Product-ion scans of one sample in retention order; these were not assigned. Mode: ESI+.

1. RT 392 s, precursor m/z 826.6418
DOMINANT (above 50% of base peak):
768.5923
MAJOR (20-50%):
826.6398
MINOR (5-20%):
184.0734
TRACE (below 5%):
766.6026

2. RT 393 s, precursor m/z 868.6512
DOMINANT (above 50% of base peak):
810.6042
MAJOR (20-50%):
868.6562
MINOR (5-20%):
184.0732

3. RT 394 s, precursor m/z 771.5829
DOMINANT (above 50% of base peak):
184.0735, 760.5870
MAJOR (20-50%):
761.5875
MINOR (5-20%):
185.0763, 599.5045, 723.4921
TRACE (below 5%):
186.0780, 504.3480, 577.5206, 600.5084, 724.4957

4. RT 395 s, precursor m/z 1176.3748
DOMINANT (above 50% of base peak):
760.5857, 782.5705, 1176.3599
MAJOR (20-50%):
810.6068, 832.5870
MINOR (5-20%):
184.0728, 761.5826, 761.6163, 783.5584, 794.5964, 796.6064, 833.5835
TRACE (below 5%):
723.4938, 762.5930, 773.4973, 795.5981, 797.6074, 811.6033

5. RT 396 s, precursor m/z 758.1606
DOMINANT (above 50% of base peak):
184.0730
MINOR (5-20%):
185.0762, 740.6100
TRACE (below 5%):
124.9996, 756.2064

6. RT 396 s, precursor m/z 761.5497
DOMINANT (above 50% of base peak):
184.0720
MAJOR (20-50%):
185.0746, 759.1591
MINOR (5-20%):
124.9997, 184.9608
TRACE (below 5%):
86.0977, 184.8555, 496.3397, 497.3440, 505.3461, 578.5187

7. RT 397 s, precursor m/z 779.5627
DOMINANT (above 50% of base peak):
596.5403, 720.5309
MAJOR (20-50%):
184.0729, 478.3299, 504.3445
MINOR (5-20%):
445.2720, 505.3450, 577.5070, 577.5298, 651.4308, 651.9324, 760.5963, 761.6024
TRACE (below 5%):
638.5214, 638.5485, 666.2892, 750.0405, 760.5713

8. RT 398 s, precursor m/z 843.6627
DOMINANT (above 50% of base peak):
760.5851, 834.6000, 835.6067
MAJOR (20-50%):
184.0728, 786.6061
MINOR (5-20%):
784.5338, 785.5930, 836.6041
TRACE (below 5%):
660.5560

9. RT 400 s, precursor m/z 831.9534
DOMINANT (above 50% of base peak):
649.5174, 773.5089
MINOR (5-20%):
184.0730, 627.5341, 808.5938, 810.6036, 811.6061
TRACE (below 5%):
146.9804, 812.6094

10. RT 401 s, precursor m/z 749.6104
DOMINANT (above 50% of base peak):
184.0735, 361.2751, 390.2768, 609.5235
MAJOR (20-50%):
387.2893
MINOR (5-20%):
185.0768, 364.2628, 484.2775
TRACE (below 5%):
203.1790, 269.2281, 292.3019, 305.2839, 464.3139, 732.5167

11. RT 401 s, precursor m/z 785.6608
DOMINANT (above 50% of base peak):
184.0726
TRACE (below 5%):
124.9996, 185.0759, 784.0923

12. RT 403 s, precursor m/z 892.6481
DOMINANT (above 50% of base peak):
810.5988, 834.5964, 892.6500
MAJOR (20-50%):
874.6801
MINOR (5-20%):
184.0739, 526.3436, 627.4985, 834.6458, 836.6025, 874.6310, 875.5779
TRACE (below 5%):
835.6169, 836.6311

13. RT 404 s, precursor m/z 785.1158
DOMINANT (above 50% of base peak):
184.0727
MINOR (5-20%):
185.0756
TRACE (below 5%):
186.0780, 767.6466, 783.5656

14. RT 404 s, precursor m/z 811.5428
DOMINANT (above 50% of base peak):
184.0725
MAJOR (20-50%):
185.0751
MINOR (5-20%):
124.9999, 809.0134
TRACE (below 5%):
86.0975, 524.3718, 525.3734

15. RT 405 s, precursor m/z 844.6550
DOMINANT (above 50% of base peak):
786.6027
MAJOR (20-50%):
844.6497
MINOR (5-20%):
184.0732
TRACE (below 5%):
787.6079

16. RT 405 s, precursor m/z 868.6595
DOMINANT (above 50% of base peak):
810.6002
MAJOR (20-50%):
868.6518
MINOR (5-20%):
184.0725

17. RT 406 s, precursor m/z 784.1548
DOMINANT (above 50% of base peak):
184.0731
MINOR (5-20%):
185.0762
TRACE (below 5%):
766.6365

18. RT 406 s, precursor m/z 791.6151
DOMINANT (above 50% of base peak):
791.6156
MINOR (5-20%):
184.0734, 606.5511, 651.5338
TRACE (below 5%):
185.0767, 186.0771, 187.0809, 605.5475, 786.6093

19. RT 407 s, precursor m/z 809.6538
DOMINANT (above 50% of base peak):
809.6462
MAJOR (20-50%):
184.0733
MINOR (5-20%):
750.5125
TRACE (below 5%):
125.0000, 604.5408, 626.5210, 786.5988, 791.6451, 808.0154

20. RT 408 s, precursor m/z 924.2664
DOMINANT (above 50% of base peak):
924.2726
MAJOR (20-50%):
355.0709, 371.1023, 837.6063
MINOR (5-20%):
184.0728, 281.0493, 341.0161, 429.0876, 445.1256, 786.6015, 836.6339, 837.6389, 889.2311
TRACE (below 5%):
223.0695, 266.9964, 519.1443, 782.5870, 787.5894

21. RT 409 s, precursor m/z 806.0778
DOMINANT (above 50% of base peak):
806.0738
MAJOR (20-50%):
184.0734
MINOR (5-20%):
502.3303, 506.3584, 651.5344, 786.6000
TRACE (below 5%):
185.0780, 503.3315, 507.3638, 603.5294, 604.5503, 663.9412, 664.4443, 665.5515, 747.5398, 765.4797, 766.4764, 787.6113

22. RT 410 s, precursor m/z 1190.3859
DOMINANT (above 50% of base peak):
786.5964, 808.5793
MAJOR (20-50%):
809.5862, 1190.3846
MINOR (5-20%):
184.0731, 749.5079, 787.6055
TRACE (below 5%):
625.5154, 774.6020

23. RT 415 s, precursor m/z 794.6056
DOMINANT (above 50% of base peak):
794.5988
MAJOR (20-50%):
653.5505
MINOR (5-20%):
184.0730
TRACE (below 5%):
654.5559

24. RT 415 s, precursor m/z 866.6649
DOMINANT (above 50% of base peak):
866.6534
MAJOR (20-50%):
810.6031
MINOR (5-20%):
184.0728, 763.4578, 806.4976
TRACE (below 5%):
343.1951, 479.1906, 681.5777, 807.4999, 808.6160

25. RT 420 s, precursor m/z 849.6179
DOMINANT (above 50% of base peak):
762.6025
MAJOR (20-50%):
184.0731
MINOR (5-20%):
790.5731
TRACE (below 5%):
185.0768, 666.5772

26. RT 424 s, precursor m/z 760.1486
DOMINANT (above 50% of base peak):
184.0732
MAJOR (20-50%):
185.0762
MINOR (5-20%):
742.6326
TRACE (below 5%):
124.9998, 758.2152

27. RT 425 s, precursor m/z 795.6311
DOMINANT (above 50% of base peak):
184.0735
MINOR (5-20%):
185.0761, 654.5527, 736.5372
TRACE (below 5%):
781.6219

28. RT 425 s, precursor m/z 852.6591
DOMINANT (above 50% of base peak):
574.5176, 852.6600
MAJOR (20-50%):
794.6049
MINOR (5-20%):
184.0727
TRACE (below 5%):
301.1421

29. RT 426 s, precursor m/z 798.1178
DOMINANT (above 50% of base peak):
184.0733
MAJOR (20-50%):
185.0759
MINOR (5-20%):
186.0782
TRACE (below 5%):
124.9998, 755.4979, 788.6234, 796.0815

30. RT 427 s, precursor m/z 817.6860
DOMINANT (above 50% of base peak):
817.6788
MAJOR (20-50%):
184.0731, 759.6375
MINOR (5-20%):
759.5373
TRACE (below 5%):
465.3505, 634.6171, 635.5428, 758.6050, 788.6260, 790.6351, 799.6595

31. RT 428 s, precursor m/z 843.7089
DOMINANT (above 50% of base peak):
785.6543
MAJOR (20-50%):
184.0734
TRACE (below 5%):
784.5192, 785.5491, 787.6092

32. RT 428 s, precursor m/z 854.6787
DOMINANT (above 50% of base peak):
796.6218
MAJOR (20-50%):
854.6713
MINOR (5-20%):
184.0732

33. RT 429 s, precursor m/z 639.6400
DOMINANT (above 50% of base peak):
622.3169, 639.6346
MAJOR (20-50%):
88.1134, 510.1941
MINOR (5-20%):
264.2683, 534.5170, 566.2582, 622.2781, 622.4196, 623.2882
TRACE (below 5%):
454.1264, 509.1994, 534.5016, 565.3378, 566.2342, 566.2829, 574.5162, 622.3907

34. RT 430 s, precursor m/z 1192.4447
DOMINANT (above 50% of base peak):
785.6553, 807.6255, 808.6346
MAJOR (20-50%):
623.5139, 786.6243, 786.6505, 786.6740, 788.6097, 789.6364, 810.5957, 811.5947
MINOR (5-20%):
184.0725, 623.4867, 776.4997, 776.5384, 789.6110, 809.6145, 811.6855

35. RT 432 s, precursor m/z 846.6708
DOMINANT (above 50% of base peak):
788.6190
MAJOR (20-50%):
846.6604
MINOR (5-20%):
184.0736

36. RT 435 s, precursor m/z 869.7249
DOMINANT (above 50% of base peak):
811.6701
MINOR (5-20%):
184.0733, 869.7220
TRACE (below 5%):
812.6729

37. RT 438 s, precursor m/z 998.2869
DOMINANT (above 50% of base peak):
998.2908
MINOR (5-20%):
281.0510, 355.0689, 371.1027, 429.0884, 445.1195, 503.1052, 963.2562
TRACE (below 5%):
207.0348, 223.0635, 267.0006, 297.0796, 341.0177, 342.0118, 415.0384, 519.1345, 605.3213, 720.5515

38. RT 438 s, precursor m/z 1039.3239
DOMINANT (above 50% of base peak):
1039.3158
TRACE (below 5%):
59.0622, 605.3013, 627.2974, 737.5155, 753.4851, 795.6556, 796.6313, 811.6744, 833.6502, 835.6539, 836.6182, 846.6530, 847.5588, 847.6632, 979.6677, 995.6516, 1010.0123

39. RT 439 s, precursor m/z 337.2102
DOMINANT (above 50% of base peak):
59.0635, 337.2115

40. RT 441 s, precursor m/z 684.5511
DOMINANT (above 50% of base peak):
649.5250, 667.5307, 684.5579
MINOR (5-20%):
337.2729, 363.2881, 387.2882, 643.2911
TRACE (below 5%):
175.1481, 215.1830, 289.2452, 295.2466, 313.2494, 335.2547, 339.2938, 361.2754, 369.2753, 369.3553, 411.3215

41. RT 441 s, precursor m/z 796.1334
DOMINANT (above 50% of base peak):
737.5655
MAJOR (20-50%):
612.5674, 613.5724, 655.5623, 736.5602
MINOR (5-20%):
184.0731
TRACE (below 5%):
794.0895, 796.1354

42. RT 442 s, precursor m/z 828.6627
DOMINANT (above 50% of base peak):
828.6634
MINOR (5-20%):
184.0724
TRACE (below 5%):
185.0769, 186.0783, 385.2695, 645.6049, 652.6075, 762.5995, 769.5840, 769.6255, 770.6063, 772.6220, 795.6404, 821.6322, 821.6562, 821.6858, 822.6465, 823.6589

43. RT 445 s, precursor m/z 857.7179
DOMINANT (above 50% of base peak):
799.6686
MAJOR (20-50%):
857.7167
MINOR (5-20%):
184.0729

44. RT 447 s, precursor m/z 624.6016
DOMINANT (above 50% of base peak):
624.6036
MAJOR (20-50%):
589.5057
MINOR (5-20%):
59.0629, 327.2514
TRACE (below 5%):
326.2760, 338.2781, 339.2896, 381.2976, 435.3400, 463.3803, 491.4009, 548.5393, 606.5681, 606.5954, 607.3772, 607.4926, 607.5316, 607.5703

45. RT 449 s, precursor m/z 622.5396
DOMINANT (above 50% of base peak):
587.4962
MAJOR (20-50%):
622.5350
MINOR (5-20%):
325.2742, 337.2748, 605.5147
TRACE (below 5%):
327.2893, 335.2562, 337.2938, 339.2942, 586.5823, 605.4905

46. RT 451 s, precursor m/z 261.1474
DOMINANT (above 50% of base peak):
98.9760
MAJOR (20-50%):
140.0058, 158.9987, 159.0322, 160.0345, 201.0515
MINOR (5-20%):
99.9820, 141.0001, 141.0395
TRACE (below 5%):
160.0026

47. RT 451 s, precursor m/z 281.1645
DOMINANT (above 50% of base peak):
149.0222, 150.0264, 151.0273
MAJOR (20-50%):
281.1649
MINOR (5-20%):
121.0281, 206.0862, 207.0898
TRACE (below 5%):
122.0308, 123.0356, 205.0842

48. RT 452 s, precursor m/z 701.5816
DOMINANT (above 50% of base peak):
701.5771
MINOR (5-20%):
59.0643, 184.0759, 684.5371
TRACE (below 5%):
337.2744, 369.3582, 684.6177

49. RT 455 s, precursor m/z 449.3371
DOMINANT (above 50% of base peak):
449.3385
MAJOR (20-50%):
59.0617
MINOR (5-20%):
413.4251, 419.3176, 419.8467
TRACE (below 5%):
162.9473

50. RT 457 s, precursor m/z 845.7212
DOMINANT (above 50% of base peak):
787.6672
MINOR (5-20%):
184.0726, 845.7213

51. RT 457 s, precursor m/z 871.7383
DOMINANT (above 50% of base peak):
813.6843
MINOR (5-20%):
184.0726, 871.7364
TRACE (below 5%):
814.6852

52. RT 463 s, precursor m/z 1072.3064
DOMINANT (above 50% of base peak):
1072.3057
MINOR (5-20%):
355.0697, 371.1020, 429.0876, 445.1194, 503.1119, 1037.2650
TRACE (below 5%):
207.0352, 221.0845, 267.0001, 281.0511, 341.0157, 519.1328, 577.1370, 664.4609, 665.4672, 1021.2170, 1037.3114

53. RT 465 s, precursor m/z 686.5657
DOMINANT (above 50% of base peak):
391.2848, 651.5363, 669.5493, 686.5724
MAJOR (20-50%):
149.0232, 279.1601, 339.2910
MINOR (5-20%):
167.0338, 205.0845, 313.2549, 365.3069, 387.2887
TRACE (below 5%):
113.1337, 121.1024, 261.1505, 295.2491, 363.2937, 367.3156

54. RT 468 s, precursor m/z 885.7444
DOMINANT (above 50% of base peak):
827.6905
MAJOR (20-50%):
885.7347
MINOR (5-20%):
184.0726
TRACE (below 5%):
825.6737

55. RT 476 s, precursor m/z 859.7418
DOMINANT (above 50% of base peak):
801.6815
MINOR (5-20%):
184.0724
TRACE (below 5%):
841.7070

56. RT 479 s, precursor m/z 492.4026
DOMINANT (above 50% of base peak):
102.1280, 492.4063
MINOR (5-20%):
363.1720, 411.0974, 419.2358, 475.2978
TRACE (below 5%):
101.1092, 251.0496, 307.1176, 369.0182, 391.2853, 397.0933, 475.3244

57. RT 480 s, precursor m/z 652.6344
DOMINANT (above 50% of base peak):
355.2835, 652.6282
MAJOR (20-50%):
379.2834, 575.5054
MINOR (5-20%):
59.0626, 263.2380, 353.2697, 381.3023, 407.3170, 435.3518, 463.3789, 491.4055, 519.4418, 547.4673, 617.5475, 634.5980
TRACE (below 5%):
337.2757, 576.5626

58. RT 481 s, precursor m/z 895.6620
DOMINANT (above 50% of base peak):
617.5124
MINOR (5-20%):
301.1409, 837.6842

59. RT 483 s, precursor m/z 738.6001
DOMINANT (above 50% of base peak):
738.6050
MAJOR (20-50%):
369.3521
TRACE (below 5%):
147.1159, 161.1337, 175.1467, 259.2360, 280.2620, 287.2768, 317.2150, 335.2274, 465.3415, 577.5201, 580.5481, 671.6273, 678.4736, 703.5599, 703.5956, 721.6112

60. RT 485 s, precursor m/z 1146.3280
DOMINANT (above 50% of base peak):
1146.3229
MINOR (5-20%):
355.0691, 371.1032, 429.0886, 445.1189, 835.1732, 835.6758, 836.1819, 1111.2799
TRACE (below 5%):
221.0842, 281.0504, 341.0164, 503.1069, 519.1403, 834.6702, 836.6786, 837.6646, 1129.5990

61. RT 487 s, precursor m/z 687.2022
DOMINANT (above 50% of base peak):
687.2036
MINOR (5-20%):
149.0219, 279.1598, 343.0235, 358.0654, 391.2843, 392.2885, 430.0909, 431.0811, 432.0862
TRACE (below 5%):
224.0789, 280.1612, 342.0153, 344.0109, 356.0695, 369.3447, 429.0936, 431.1050

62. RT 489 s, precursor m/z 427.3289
DOMINANT (above 50% of base peak):
427.3252
MAJOR (20-50%):
162.9442, 418.3188
MINOR (5-20%):
185.1173, 222.0204, 264.2673, 265.2632, 383.1740, 418.8215
TRACE (below 5%):
86.0983, 105.0302, 118.9173, 184.0713, 185.1259, 203.1209, 322.2094, 383.1887, 418.3404

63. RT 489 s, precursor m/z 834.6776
DOMINANT (above 50% of base peak):
834.6729
MINOR (5-20%):
632.6307
TRACE (below 5%):
184.0727, 361.2791, 386.2741, 387.2811, 392.3869, 474.3770, 577.5226, 614.6204, 615.6176, 651.5095, 693.6189, 775.5892, 794.5760, 805.1273, 805.6457, 832.5017

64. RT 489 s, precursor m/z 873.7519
DOMINANT (above 50% of base peak):
815.6995
MAJOR (20-50%):
873.7467
MINOR (5-20%):
184.0727

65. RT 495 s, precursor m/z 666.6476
DOMINANT (above 50% of base peak):
666.6421
MAJOR (20-50%):
631.5605
MINOR (5-20%):
369.3432, 648.6282
TRACE (below 5%):
59.0624, 264.2667, 282.2774, 337.2743, 551.5038, 590.5931, 630.6152, 649.5686

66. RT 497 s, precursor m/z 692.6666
DOMINANT (above 50% of base peak):
692.6649
MAJOR (20-50%):
413.2636, 414.2699
MINOR (5-20%):
59.0628, 301.1410, 302.1428
TRACE (below 5%):
262.2603, 369.3419, 577.5025, 577.5249, 616.5814, 616.6078, 634.6177, 657.5932, 675.6251

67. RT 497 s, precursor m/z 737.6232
DOMINANT (above 50% of base peak):
737.6193
MINOR (5-20%):
59.0625, 702.5721
TRACE (below 5%):
178.9991, 369.3424, 369.3611, 370.3555, 370.3836, 579.5317, 579.5543, 586.5018, 599.5874, 635.5976, 639.5652, 684.5593, 720.5246, 720.5700, 720.6094

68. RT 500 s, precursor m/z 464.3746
DOMINANT (above 50% of base peak):
74.0980, 464.3697
MINOR (5-20%):
429.3846, 434.3226, 434.3495, 434.8408, 447.1145
TRACE (below 5%):
59.0626, 88.1153, 171.1346, 186.1600, 222.0262, 417.3111, 425.3381, 425.8222, 434.8106, 447.3461, 447.3869

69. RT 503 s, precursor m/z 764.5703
DOMINANT (above 50% of base peak):
579.5323
MINOR (5-20%):
102.1272
TRACE (below 5%):
644.5851, 663.4384

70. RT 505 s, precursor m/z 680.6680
DOMINANT (above 50% of base peak):
680.6640
MAJOR (20-50%):
663.4559
MINOR (5-20%):
59.0626, 381.2983, 383.3147, 463.3778, 491.4085, 495.2639, 519.4381, 551.3251, 607.3903
TRACE (below 5%):
409.3312, 493.4279, 547.4676, 603.5328, 604.6012, 622.4577, 662.6548

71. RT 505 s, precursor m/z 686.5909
DOMINANT (above 50% of base peak):
391.2838
MAJOR (20-50%):
149.0220, 279.1590
MINOR (5-20%):
167.0330, 205.0853, 651.5521
TRACE (below 5%):
261.1474, 385.3324, 408.3058, 413.3222, 579.5242, 651.5970, 669.5948

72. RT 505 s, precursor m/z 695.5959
DOMINANT (above 50% of base peak):
580.5380
MINOR (5-20%):
604.6069, 635.4867
TRACE (below 5%):
74.0973, 579.5500, 622.6017, 622.6246, 632.6329

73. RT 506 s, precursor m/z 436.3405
DOMINANT (above 50% of base peak):
436.3380
MAJOR (20-50%):
149.0202, 261.0429, 377.1279, 391.2896
MINOR (5-20%):
88.1109, 167.0326, 217.0547, 261.1409, 264.9592, 354.3647, 395.1106, 419.3207, 419.3549
TRACE (below 5%):
57.0712, 113.0657

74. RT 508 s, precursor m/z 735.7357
DOMINANT (above 50% of base peak):
735.7291
MAJOR (20-50%):
88.1123
MINOR (5-20%):
630.6158, 648.6236
TRACE (below 5%):
184.0774, 264.2696, 419.2986, 447.3237, 612.6017, 612.6251, 619.4894, 647.5112, 675.4705

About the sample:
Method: QTOF positive mode
Run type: pooled QC
Title: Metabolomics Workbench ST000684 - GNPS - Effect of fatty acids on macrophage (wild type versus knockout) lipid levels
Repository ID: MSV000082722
